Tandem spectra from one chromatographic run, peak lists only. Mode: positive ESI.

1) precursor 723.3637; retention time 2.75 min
strong (>30%): 86.0950 201.1221 272.1592 591.6231 591.9452 592.2884 723.3689
medium (5-30%): 155.0834 173.1273 212.1319 266.1464 367.2317 381.1470 456.6973 540.2676 540.5966 556.3168 591.6680 654.6937 655.8271 656.0794 663.9623 673.8235 674.6025 700.5461 711.7311 712.3123 721.6140

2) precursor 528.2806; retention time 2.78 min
strong (>30%): 86.0961 132.1016
medium (5-30%): 87.1004 133.1055 201.1264 245.1866 251.1509 252.1557 306.1214 324.1441 332.2224 397.1783 406.1822 406.6955 437.2236 448.7308 449.2394 453.7272 454.2337 462.7346 481.1980 519.2820 528.2740
weak (<5%): 173.1275 234.1289 388.1736 397.0552 426.2578

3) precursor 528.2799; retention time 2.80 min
strong (>30%): 86.0955 132.1005
medium (5-30%): 87.1014 110.0724 133.1053 173.1263 201.1197 223.1525 234.1187 245.1902 247.0020 249.1706 251.1569 363.1790 392.1909 393.1880 397.1782 398.1913 430.9451 437.2295 439.7284 440.2187 449.7341 453.7251 454.2247 509.7943 519.2814 525.2102

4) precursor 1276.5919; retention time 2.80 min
strong (>30%): 1276.5845
medium (5-30%): 187.1432 223.1094 316.1294 344.1845 344.2072 471.1786 789.2915 1047.9905 1048.4640 1169.5017 1170.5414 1260.3043 1267.1517 1268.0608 1268.5989
weak (<5%): 345.1798 638.3268 700.2902 790.1294 803.3616 966.9161 969.5859 970.7806 1048.9568 1057.7406 1072.5858 1144.0098

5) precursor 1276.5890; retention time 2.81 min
strong (>30%): 1276.5914
medium (5-30%): 175.1155 269.1245 344.1707 457.2732 458.2612 675.1461 785.3989 796.2749 895.9564 927.0444 928.4751 940.7028 1021.4719 1048.4696 1048.9824 1049.3667 1079.8082 1169.5234 1199.4860 1267.6045 1269.0781
weak (<5%): 316.1774 453.1681 471.1832 1047.9022 1061.0354 1105.5062

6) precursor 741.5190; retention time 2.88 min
strong (>30%): 120.0797 685.3752 741.5121
medium (5-30%): 175.1186 181.0596 191.1167 198.1267 212.1030 217.0841 245.0802 308.1637 322.1580 343.1843 343.6896 451.2675 452.2715 516.7580 534.0373 538.2916 539.3000 562.2415 686.3746 699.6400 700.6691 702.1852 709.1403 718.3482 738.5109

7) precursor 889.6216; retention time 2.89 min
strong (>30%): 841.0021 889.6301
medium (5-30%): 120.0815 226.1191 244.0890 355.1246 381.1484 567.2463 588.1954 591.8185 635.7770 685.3653 687.3829 713.6296 755.6255 756.4109 761.1686 775.7973 790.4362 837.8010 840.7377 840.7995 841.2104 861.6574 881.7832 886.4650 886.6413 886.8154

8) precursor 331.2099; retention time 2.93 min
strong (>30%): 301.1190 331.2074
medium (5-30%): 128.9841 176.9559 177.0693 182.0579 184.0395 188.0745 190.9822 191.0765 223.1219 231.1402 240.0829 255.1157 284.1162 291.1140 293.1102 295.2076 307.2057 322.0209 328.9399
weak (<5%): 185.1326 209.1049 243.0819 265.0734 293.0160 312.0760 329.1893

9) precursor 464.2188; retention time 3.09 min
strong (>30%): 464.2171
medium (5-30%): 213.1090 288.1596 297.1217 317.1563 375.2003 447.2406
weak (<5%): 132.9942 152.0833 160.0975 161.0194 166.8599 180.1067 197.1055 231.0891 254.1021 266.0004 285.1597 289.1011 331.0316 349.0481 366.9409 371.1626 374.1606 398.9389 417.9507 430.2177 448.2495

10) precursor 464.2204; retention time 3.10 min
strong (>30%): 297.1212 464.2181
medium (5-30%): 290.1844 298.1256 429.2253 447.2334
weak (<5%): 134.0760 189.0477 216.9696 253.2103 257.1172 269.1270 272.0245 278.0414 288.1622 296.9695 330.9116 332.1792 354.0848 360.1876 370.1566 403.0284 403.8618 403.9128 423.0188 439.0538 460.1853 461.0001

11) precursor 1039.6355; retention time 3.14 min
strong (>30%): 1039.6403
medium (5-30%): 120.9891 134.9978 245.1243 342.8702 357.1271 397.2115 480.2351 553.0051 565.3622 582.3345 593.3322 611.3411 639.3516 640.6700 682.3777 694.3841 707.4531 777.4573 778.4636 796.4671 856.5074 876.6108 908.4291 908.5576 944.9852 992.8212 1024.9960

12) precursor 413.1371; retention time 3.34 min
strong (>30%): 142.9393
medium (5-30%): 76.0385 95.0404 109.1014 144.9350 147.1147 153.9962 160.9500 162.1431 175.1432 177.1701 216.9311 252.9729 284.0535 379.1396 413.1379
weak (<5%): 189.1307 203.1798 211.1487 221.1898 326.1984 386.2968 394.1820

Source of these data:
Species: Homo sapiens
Mass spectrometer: maXis
Preparation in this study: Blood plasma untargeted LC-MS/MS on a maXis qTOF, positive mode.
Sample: material: blood plasma; treatment: probe drugs (omeprazole, dextromethorphan, caffeine, midazolam); time: 480 min after dosing; clinical group: after antibiotics; method: LC-MS/MS positive mode maXis
Project: INN - Drug Metabolism Blood
Keywords: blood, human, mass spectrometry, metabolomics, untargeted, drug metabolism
